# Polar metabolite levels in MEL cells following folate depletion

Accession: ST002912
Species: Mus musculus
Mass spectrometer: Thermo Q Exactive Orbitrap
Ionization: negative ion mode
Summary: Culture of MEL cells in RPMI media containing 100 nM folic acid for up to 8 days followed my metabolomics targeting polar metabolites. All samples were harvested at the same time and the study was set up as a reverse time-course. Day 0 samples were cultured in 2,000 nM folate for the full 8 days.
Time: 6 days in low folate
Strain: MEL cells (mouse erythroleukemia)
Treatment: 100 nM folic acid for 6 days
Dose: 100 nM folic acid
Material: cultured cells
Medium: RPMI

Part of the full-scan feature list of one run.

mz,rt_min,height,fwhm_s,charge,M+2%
256.992,7.44,9.2e4,71,-,-
326.189,7.44,7.9e4,85,-,-
318.933,7.44,7.8e4,9,-,-
113.996,7.44,7.2e4,14,-,-
166.997,7.44,6.5e4,14,-,-
213.187,7.44,5.0e4,37,-,-
393.039,7.44,4.8e4,14,-,-
221.083,7.44,4.4e4,14,-,-
169.088,7.44,4.1e4,18,-,-
176.029,7.44,3.9e4,9,-,-
226.182,7.44,3.8e4,16,-,-
114.024,7.44,3.8e4,11,-,-
288.073,7.44,3.0e4,9,-,-
192.040,7.44,2.8e4,9,-,-
135.045,7.44,2.8e4,9,-,-
232.083,7.44,2.7e4,9,-,-
784.157,7.48,4.5e5,18,1,6
390.038,7.48,3.7e5,25,-,-
194.992,7.48,3.1e5,71,-,-
391.573,7.48,2.9e5,18,2,-
390.050,7.48,2.4e5,39,-,-
122.968,7.48,2.2e5,74,-,-
373.023,7.48,1.9e5,16,-,-
293.998,7.48,1.7e5,27,-,-
217.017,7.48,1.6e5,37,-,-
213.002,7.48,1.5e5,71,-,-
281.016,7.48,1.3e5,30,-,-
151.002,7.48,8.6e4,25,-,-
127.898,7.48,7.6e4,67,-,-
389.054,7.48,6.7e4,23,-,-
119.067,7.48,6.1e4,14,-,-
115.053,7.48,6.1e4,16,-,-
284.268,7.48,5.9e4,67,-,-
134.046,7.48,5.5e4,27,-,-
134.865,7.48,5.4e4,21,-,-
412.111,7.48,5.0e4,14,-,-
112.041,7.48,4.6e4,23,-,-
173.027,7.48,4.6e4,18,-,-
147.067,7.48,4.2e4,25,-,-
274.021,7.48,3.8e4,14,-,-
300.018,7.48,3.7e4,16,-,-
275.003,7.48,3.7e4,11,-,-
459.329,7.48,3.3e4,11,-,-
170.083,7.48,3.3e4,16,-,-
277.182,7.48,3.1e4,11,-,-
95.980,7.51,4.2e5,27,-,-
144.976,7.51,2.6e5,78,-,-
208.047,7.51,1.1e5,87,-,-
376.120,7.51,8.3e4,16,-,-
187.109,7.51,6.3e4,11,-,-
157.051,7.51,5.6e4,25,-,-
221.155,7.51,5.4e4,21,-,-
407.064,7.51,4.8e4,28,-,-
117.056,7.51,4.1e4,25,-,-
128.971,7.51,3.9e4,32,-,-
116.960,7.55,3.4e5,41,-,-
392.049,7.55,1.3e5,76,-,-
408.061,7.55,1.2e5,83,-,-
105.936,7.55,1.1e5,67,-,-
137.987,7.55,5.4e4,28,-,-
249.150,7.55,5.1e4,48,-,-
400.075,7.55,4.9e4,9,-,-
238.128,7.55,4.2e4,25,-,-
88.012,7.55,3.6e4,11,-,-
250.948,7.55,3.6e4,9,-,-
105.020,7.59,2.2e5,65,-,-
312.173,7.59,6.5e4,76,-,-
423.060,7.59,5.4e4,25,-,-
152.535,7.59,5.0e4,16,-,-
296.027,7.59,4.2e4,11,-,-
228.010,7.59,3.6e4,11,-,-
184.062,7.59,3.5e4,9,-,-
138.988,7.59,2.8e4,16,-,-
156.943,7.63,7.4e4,25,-,-
174.017,7.63,7.3e4,64,-,-
100.041,7.63,5.8e4,67,-,-
312.009,7.63,3.7e4,28,-,-
343.030,7.63,3.6e4,23,-,-
277.145,7.63,3.5e4,9,-,-
127.077,7.63,3.2e4,21,-,-
130.932,7.63,3.1e4,11,-,-
202.049,7.67,4.1e5,16,1,-
420.146,7.67,3.4e5,30,1,-
212.076,7.67,3.4e5,21,-,-
261.062,7.67,2.1e5,25,-,-
372.095,7.67,7.8e4,11,-,-
376.067,7.67,5.2e4,11,-,-
94.978,7.67,5.1e4,18,-,-
302.137,7.67,4.7e4,14,-,-
163.113,7.67,4.2e4,23,-,-
213.016,7.67,4.1e4,21,-,-
394.077,7.67,4.0e4,9,-,-
340.205,7.67,4.0e4,21,-,-
235.171,7.67,3.4e4,23,-,-
140.072,7.67,3.2e4,18,-,-
391.054,7.67,2.7e4,11,-,-
384.052,7.70,4.6e5,76,-,-
186.087,7.70,3.0e5,14,-,-
189.091,7.70,2.6e5,14,-,-
348.030,7.70,1.7e5,64,-,-
80.965,7.70,7.7e4,51,-,-
72.970,7.70,7.6e4,74,-,-
218.023,7.70,7.0e4,14,-,-
354.084,7.70,6.1e4,14,-,-
163.041,7.70,6.0e4,11,-,-
242.042,7.70,6.0e4,16,-,-
113.992,7.70,5.7e4,25,-,-
135.046,7.70,4.9e4,37,-,-
112.004,7.70,4.9e4,48,-,-
400.075,7.70,4.8e4,35,-,-
154.015,7.70,4.4e4,60,-,-
235.122,7.70,4.4e4,32,-,-
219.034,7.70,4.1e4,14,-,-
228.206,7.70,4.0e4,16,-,-
162.013,7.70,3.8e4,11,-,-
279.234,7.70,3.7e4,21,-,-
137.025,7.70,3.1e4,21,-,-
179.036,7.70,3.0e4,9,-,-
206.047,7.70,3.0e4,9,-,-
409.076,7.70,2.7e4,9,-,-
151.052,7.70,2.4e4,9,-,-
76.970,7.74,4.1e5,39,-,-
204.088,7.74,2.8e5,16,-,-
232.925,7.74,1.4e5,16,-,-
125.900,7.74,1.1e5,23,-,-
266.071,7.74,5.2e4,16,-,-
215.013,7.74,5.1e4,14,-,-
166.958,7.74,4.8e4,62,-,-
169.088,7.74,3.4e4,28,-,-
365.056,7.74,3.3e4,21,-,-
433.196,7.74,3.1e4,14,-,-
186.078,7.74,3.1e4,12,-,-
242.104,7.74,3.0e4,9,-,-
74.994,7.74,2.5e4,9,-,-
305.033,7.78,1.2e5,16,-,-
300.040,7.78,1.1e5,65,-,-
297.047,7.78,9.5e4,16,-,-
412.111,7.78,6.9e4,32,-,-
174.955,7.78,4.0e4,14,-,-
235.027,7.78,3.5e4,9,-,-
353.038,7.78,3.0e4,16,-,-
85.005,7.78,2.4e4,12,-,-
149.046,7.82,2.5e5,16,-,-
170.997,7.82,8.7e4,62,-,-
134.047,7.82,6.3e4,11,-,-
341.074,7.82,4.8e4,16,-,-
296.027,7.82,4.3e4,30,-,-
191.108,7.82,4.0e4,12,-,-
120.973,7.82,3.8e4,30,-,-
123.057,7.82,3.2e4,12,-,-
234.043,7.82,3.1e4,18,-,-
363.022,7.82,3.0e4,9,-,-
336.328,7.86,1.2e5,71,-,-
131.035,7.86,1.1e5,42,-,-
137.941,7.86,7.0e4,67,-,-
245.044,7.86,6.4e4,18,-,-
94.984,7.86,5.4e4,42,-,-
259.130,7.86,5.1e4,21,-,-
152.036,7.86,4.5e4,35,-,-
187.062,7.86,4.4e4,23,-,-
168.955,7.86,3.6e4,41,-,-
172.002,7.86,3.4e4,12,-,-
133.087,7.86,3.1e4,9,-,-
353.202,7.86,2.6e4,9,-,-
96.978,7.90,2.9e5,46,-,-
402.062,7.90,1.0e5,78,1,-
91.022,7.90,6.6e4,71,-,-
323.063,7.90,4.9e4,18,-,-
252.995,7.90,4.4e4,14,-,-
113.036,7.90,4.3e4,18,-,-
151.997,7.90,4.2e4,18,-,-
221.083,7.90,4.1e4,18,-,-
227.093,7.90,4.0e4,51,-,-
168.051,7.90,3.8e4,25,-,-
222.045,7.90,2.9e4,14,-,-
190.950,7.90,2.7e4,9,-,-
229.001,7.90,2.4e4,9,-,-
135.945,7.94,1.8e5,81,-,-
125.900,7.94,1.1e5,12,-,-
160.950,7.94,9.3e4,78,-,-
129.014,7.94,8.8e4,16,-,-
145.051,7.94,8.6e4,23,-,-
188.940,7.94,6.0e4,67,-,-
423.042,7.94,5.8e4,23,-,-
152.535,7.94,4.9e4,18,-,-
142.015,7.94,4.4e4,35,-,-
207.013,7.94,4.2e4,12,-,-
159.067,7.94,3.9e4,25,-,-
315.024,7.94,3.6e4,12,-,-
349.032,7.94,3.5e4,12,-,-
197.959,7.94,3.2e4,9,-,-
184.062,7.94,3.0e4,9,-,-
215.093,7.94,2.5e4,18,-,-
248.701,7.97,1.2e5,14,-,-
344.036,7.97,1.1e5,16,-,-
381.544,7.97,8.9e4,14,-,-
259.005,7.97,6.2e4,14,-,-
189.041,7.97,5.1e4,21,-,-
138.988,7.97,4.5e4,32,-,-
205.160,7.97,4.2e4,48,-,-
